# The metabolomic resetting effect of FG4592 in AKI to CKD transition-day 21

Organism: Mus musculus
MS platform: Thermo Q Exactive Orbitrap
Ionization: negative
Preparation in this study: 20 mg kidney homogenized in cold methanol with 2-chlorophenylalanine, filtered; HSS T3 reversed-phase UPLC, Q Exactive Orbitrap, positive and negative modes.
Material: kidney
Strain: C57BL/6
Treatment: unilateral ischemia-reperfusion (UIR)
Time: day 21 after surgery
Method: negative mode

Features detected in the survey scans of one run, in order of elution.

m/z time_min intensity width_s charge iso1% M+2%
346.170 11.24 4.3e4 3 - - -
159.978 11.24 2.8e4 17 - - -
162.055 11.25 1.5e5 4 - - -
430.977 11.25 4.1e4 17 - - -
450.290 11.25 3.2e4 4 - - -
132.055 11.25 3.0e4 20 - - -
166.043 11.25 2.5e4 12 - - -
309.992 11.27 1.4e5 17 - - -
146.907 11.27 6.9e4 25 - - -
334.996 11.27 3.5e4 19 - - -
327.967 11.27 3.2e4 10 - - -
545.064 11.27 2.9e4 3 - - -
135.893 11.28 6.2e5 9 - - -
386.970 11.28 5.6e4 9 - - -
210.066 11.28 3.9e4 8 - - -
150.000 11.28 3.8e4 7 - - -
187.050 11.28 3.2e4 4 - - -
379.234 11.28 2.7e4 12 - - -
209.066 11.29 5.9e5 39 1 5 -
256.072 11.29 3.8e5 18 1 27 -
148.042 11.29 3.8e5 51 - - -
310.990 11.29 6.3e4 14 - - -
125.899 11.29 6.0e4 9 - - -
366.196 11.29 5.7e4 3 - - -
237.061 11.29 4.7e4 34 - - -
123.019 11.29 4.1e4 39 - - -
134.035 11.29 3.8e4 36 - - -
269.132 11.29 3.6e4 3 - - -
149.987 11.29 3.6e4 19 - - -
309.208 11.29 3.1e4 4 - - -
157.013 11.29 3.0e4 11 - - -
206.067 11.29 2.9e4 5 - - -
202.108 11.29 2.8e4 6 - - -
153.066 11.29 2.7e4 9 - - -
142.923 11.30 2.1e5 10 - - -
245.044 11.30 5.2e4 7 - - -
198.076 11.30 3.2e4 26 - - -
435.167 11.31 1.8e5 3 1 30 -
422.259 11.31 1.7e5 4 - - -
322.179 11.31 1.3e5 3 - - -
332.208 11.31 6.8e4 3 - - -
94.979 11.31 5.2e4 47 - - -
134.889 11.31 4.1e4 5 - - -
306.998 11.31 3.7e4 8 - - -
152.045 11.31 3.5e4 114 - - -
199.035 11.31 2.8e4 8 - - -
181.025 11.31 2.6e4 5 - - -
135.893 11.32 7.0e5 7 1 8 -
87.007 11.32 4.1e5 9 - - -
349.198 11.32 9.3e4 3 - - -
270.208 11.32 6.3e4 9 - - -
148.905 11.32 3.3e4 12 - - -
568.362 11.32 2.8e4 17 - - -
218.949 11.32 2.7e4 16 - - -
151.888 11.32 2.7e4 22 - - -
181.050 11.33 1.7e5 10 - - -
434.259 11.33 1.1e5 4 - - -
290.140 11.34 4.3e4 5 - - -
166.993 11.34 2.9e4 11 - - -
265.145 11.34 2.6e4 24 - - -
275.096 11.35 1.4e5 5 - - -
342.175 11.35 4.1e4 2 - - -
274.047 11.35 3.5e4 5 - - -
424.238 11.35 3.4e4 4 - - -
119.898 11.35 3.0e4 7 - - -
176.045 11.35 2.6e4 11 - - -
152.070 11.36 3.2e4 12 - - -
179.045 11.36 2.7e4 38 - - -
308.079 11.37 1.1e5 5 - - -
291.089 11.37 6.4e4 3 - - -
120.895 11.37 5.1e4 25 - - -
393.030 11.37 4.0e4 5 - - -
511.153 11.37 3.5e4 3 - - -
281.060 11.37 3.2e4 3 - - -
134.889 11.37 3.2e4 5 - - -
136.027 11.37 2.8e4 7 - - -
202.071 11.37 2.5e4 6 - - -
338.090 11.39 3.5e5 5 1 13 -
321.099 11.39 2.1e5 5 - - -
333.023 11.39 1.2e5 4 - - -
125.899 11.39 6.4e4 7 - - -
499.203 11.39 6.4e4 4 - - -
202.050 11.39 4.4e4 3 - - -
162.030 11.39 3.6e4 29 - - -
389.087 11.39 3.5e4 4 - - -
85.028 11.39 3.3e4 17 - - -
189.076 11.39 3.2e4 23 - - -
141.054 11.39 3.0e4 8 - - -
269.088 11.39 3.0e4 4 - - -
313.067 11.39 2.8e4 4 - - -
188.092 11.39 2.7e4 8 - - -
211.082 11.39 2.6e4 4 - - -
564.331 11.39 2.6e4 8 - - -
529.213 11.40 1.6e5 4 - - -
311.070 11.40 9.3e4 5 - - -
485.159 11.40 8.9e4 3 - - -
427.077 11.40 7.2e4 6 - - -
353.037 11.40 7.2e4 5 - - -
184.061 11.40 7.2e4 222 - - -
655.250 11.40 5.4e4 4 - - -
